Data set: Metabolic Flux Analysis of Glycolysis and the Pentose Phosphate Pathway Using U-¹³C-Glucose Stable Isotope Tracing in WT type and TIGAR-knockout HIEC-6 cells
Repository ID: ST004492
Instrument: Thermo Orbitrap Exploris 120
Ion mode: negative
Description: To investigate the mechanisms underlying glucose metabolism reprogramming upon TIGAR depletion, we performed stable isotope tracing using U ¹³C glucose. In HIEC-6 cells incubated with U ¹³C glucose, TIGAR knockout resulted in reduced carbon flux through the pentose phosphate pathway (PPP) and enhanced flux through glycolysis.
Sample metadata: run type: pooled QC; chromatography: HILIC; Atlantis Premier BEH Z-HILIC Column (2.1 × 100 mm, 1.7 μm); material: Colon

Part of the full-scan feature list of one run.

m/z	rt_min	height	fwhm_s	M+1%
73.0296	3.05	1.2e5	4	-
118.0784	3.05	2.4e4	5	-
134.0472	3.06	1.7e5	7	8
116.0779	3.06	1.1e5	5	-
112.9993	3.06	9.3e4	8	-
98.9490	3.06	5.8e4	6	-
120.0344	3.06	4.4e4	3	-
116.0796	3.06	4.1e4	5	-
93.0229	3.06	2.5e4	3	-
80.9168	3.07	6.7e4	13	-
89.0286	3.08	2.5e4	2	-
121.0156	3.08	2.2e5	5	-
114.9344	3.08	1.5e5	2	-
100.9336	3.08	1.5e5	4	-
114.9493	3.08	9.7e4	9	-
122.0345	3.08	4.5e4	2	-
99.9258	3.09	1.6e5	9	-
137.8918	3.09	9.5e4	5	-
134.0108	3.09	8.3e4	4	-
92.0128	3.09	8.2e4	4	-
109.0156	3.10	1.3e5	5	-
78.9188	3.10	5.3e4	2	-
98.0248	3.10	3.3e4	2	-
90.0280	3.11	9.2e4	3	-
146.8634	3.11	2.5e4	6	-
132.9002	3.12	1.7e5	5	-
138.8900	3.12	3.4e4	3	-
118.9183	3.12	3.0e4	3	-
73.0296	3.13	1.6e5	4	-
141.9238	3.13	1.4e5	4	-
83.0250	3.13	9.7e4	9	-
146.0458	3.13	1.3e5	2	-
101.0608	3.13	1.1e5	14	-
92.9280	3.13	6.8e4	4	-
94.9251	3.13	4.2e4	5	-
87.0451	3.13	3.1e4	5	-
142.9248	3.13	2.6e4	29	-
100.9461	3.13	2.5e4	23	-
112.9856	3.14	1.4e5	11	4
119.9470	3.14	1.1e5	11	-
98.9490	3.14	6.5e4	3	-
112.9993	3.14	6.5e4	4	-
115.9446	3.14	2.9e4	2	-
99.0451	3.15	2.3e4	4	-
80.0017	3.16	1.8e5	3	-
99.9258	3.16	1.6e5	2	-
88.0404	3.16	9.6e4	7	-
115.0594	3.16	7.1e4	1	-
115.9207	3.16	5.5e4	2	-
114.9493	3.16	1.0e5	5	-
78.9189	3.17	5.2e4	4	-
86.0000	3.18	3.7e4	2	-
98.0248	3.18	3.5e4	2	-
112.0517	3.19	1.7e5	25	-
109.0156	3.19	1.1e5	4	-
120.0347	3.19	3.8e4	2	-
122.0345	3.19	3.7e4	2	-
111.0312	3.19	2.0e4	11	-
96.0091	3.19	2.0e4	33	-
134.0472	3.20	1.6e5	8	-
78.9188	3.20	5.1e4	4	-
126.0309	3.20	4.9e4	9	-
112.0153	3.21	1.1e5	4	-
114.9495	3.21	9.1e4	4	-
83.0250	3.21	9.0e4	4	-
136.0074	3.21	2.1e4	3	-
100.9336	3.21	1.1e5	5	-
108.0316	3.21	7.1e4	6	-
134.0108	3.21	7.0e4	4	-
112.9225	3.21	6.3e4	12	-
115.0533	3.21	2.8e4	2	-
112.0404	3.21	2.0e4	6	-
119.0348	3.22	2.1e5	2	-
73.0295	3.22	1.2e5	5	-
143.9156	3.22	9.2e4	12	-
102.0197	3.22	6.9e4	3	-
132.8678	3.22	3.1e4	8	-
103.0176	3.22	2.5e4	12	-
112.9856	3.23	1.2e5	5	4
109.0156	3.23	1.2e5	9	-
92.0128	3.23	7.4e4	4	13
112.9993	3.23	7.2e4	8	-
79.0176	3.23	6.5e4	8	-
74.0247	3.23	6.0e4	3	-
75.0088	3.23	5.3e4	29	-
80.0016	3.24	2.1e5	4	-
83.0250	3.24	9.3e4	2	-
99.9258	3.24	1.4e5	2	-
80.9168	3.24	5.9e4	4	-
156.9908	3.24	5.1e4	53	-
120.0338	3.24	3.6e4	1	-
116.0739	3.24	2.5e4	4	-
118.9326	3.25	2.4e4	2	-
80.9168	3.27	6.8e4	2	-
114.9341	3.27	2.2e5	9	-
80.0016	3.27	1.8e5	8	-
115.9207	3.27	1.5e5	4	16
119.9470	3.27	8.5e4	2	-
94.9806	3.27	5.5e4	10	-
93.0345	3.27	3.1e4	2	-
116.9235	3.27	2.5e4	7	-
116.0353	3.28	4.7e4	4	-
103.0401	3.28	2.9e4	7	-
131.0377	3.28	2.4e4	3	-
83.0138	3.28	2.4e4	2	-
100.9336	3.29	2.1e5	3	-
135.0428	3.29	1.9e5	2	-
128.0354	3.29	1.7e5	4	-
118.9269	3.29	1.3e5	10	-
119.0170	3.29	1.0e5	6	-
119.0502	3.29	3.9e4	3	-
118.9327	3.29	3.5e4	7	-
118.9182	3.29	3.1e4	2	-
118.0510	3.29	3.0e4	15	-
134.0612	3.29	2.2e4	4	-
73.0295	3.30	9.7e4	3	-
119.9470	3.30	9.1e4	6	-
121.9440	3.30	4.0e4	3	-
127.0013	3.30	2.6e4	3	-
102.0196	3.30	2.4e5	4	4
116.0354	3.30	7.2e4	1	6
121.0295	3.31	2.3e5	6	4
74.0247	3.31	1.6e5	4	2
111.0200	3.32	9.9e4	5	-
116.0354	3.32	7.2e4	2	6
137.9866	3.32	3.6e4	3	-
120.0340	3.32	2.9e4	4	-
144.0666	3.32	2.3e4	3	-
128.0353	3.33	1.8e5	9	-
78.9189	3.33	8.5e4	5	-
141.9238	3.33	3.8e4	12	-
118.9269	3.33	1.0e5	3	-
80.9168	3.33	8.4e4	5	-
126.9050	3.34	4.0e4	9	-
112.9856	3.35	1.3e5	6	-
156.9446	3.35	6.4e4	33	-
85.0295	3.35	4.1e4	2	-
134.0472	3.36	1.6e5	7	-
71.0138	3.36	7.1e4	2	-
98.9490	3.36	6.5e4	9	-
123.9021	3.36	4.0e4	8	-
78.9189	3.36	8.1e4	2	-
116.9724	3.36	2.8e4	4	-
116.9346	3.36	2.4e4	1	-
146.8635	3.37	9.3e4	2	-
119.0170	3.37	8.1e4	2	-
112.0152	3.38	1.5e5	2	-
113.0357	3.38	2.0e4	4	-
104.0128	3.39	2.1e5	2	-
108.0315	3.39	1.2e5	4	-
132.0304	3.39	7.2e4	2	-
80.9652	3.39	5.8e4	2	-
111.0311	3.39	3.6e4	3	-
152.9368	3.39	3.1e4	2	-
154.9338	3.39	2.5e4	1	-
112.9993	3.39	9.9e4	2	-
138.0295	3.39	2.1e4	3	-
116.0353	3.41	6.9e4	1	-
118.9184	3.41	6.6e4	3	-
105.0192	3.41	2.7e4	3	-
98.0248	3.42	1.0e5	2	-
122.0189	3.42	2.4e4	4	-
158.8467	3.42	1.9e4	2	-
129.8707	3.43	4.0e4	3	-
150.0423	3.43	2.2e4	3	-
127.9357	3.44	8.3e4	5	-
143.0361	3.44	3.6e4	4	-
108.0205	3.44	2.0e4	2	-
98.0247	3.45	1.8e5	2	-
127.9419	3.45	4.8e4	4	-
128.0075	3.45	4.6e4	4	-
103.0176	3.45	8.2e4	10	-
134.0349	3.45	7.7e4	11	-
145.0158	3.45	3.6e4	3	-
104.0354	3.45	2.6e4	2	-
105.0160	3.45	1.9e4	2	-
129.0555	3.46	1.3e5	14	-
127.8737	3.46	1.1e5	7	-
129.8706	3.46	5.7e4	6	-
142.0156	3.46	4.7e4	10	-
115.0036	3.46	2.5e4	2	-
131.0350	3.47	1.7e5	11	-
149.0345	3.47	1.1e5	10	-
94.0240	3.47	1.1e5	11	-
122.0235	3.47	1.0e5	10	-
84.9512	3.47	2.1e5	8	-
148.8637	3.48	1.0e5	8	-
132.0127	3.48	6.1e4	10	-
118.0286	3.48	3.5e4	4	-
126.0310	3.49	2.4e5	13	-
121.0348	3.49	2.3e5	11	-
82.0298	3.49	1.7e5	5	-
156.0303	3.49	4.7e4	6	-
70.9461	3.49	3.9e4	8	-
135.0313	3.49	2.4e5	10	-
123.0185	3.49	1.8e5	11	-
101.9242	3.49	1.8e5	7	-
145.0505	3.49	1.6e5	8	-
118.9924	3.49	1.3e5	11	-
130.0507	3.49	9.6e4	12	-
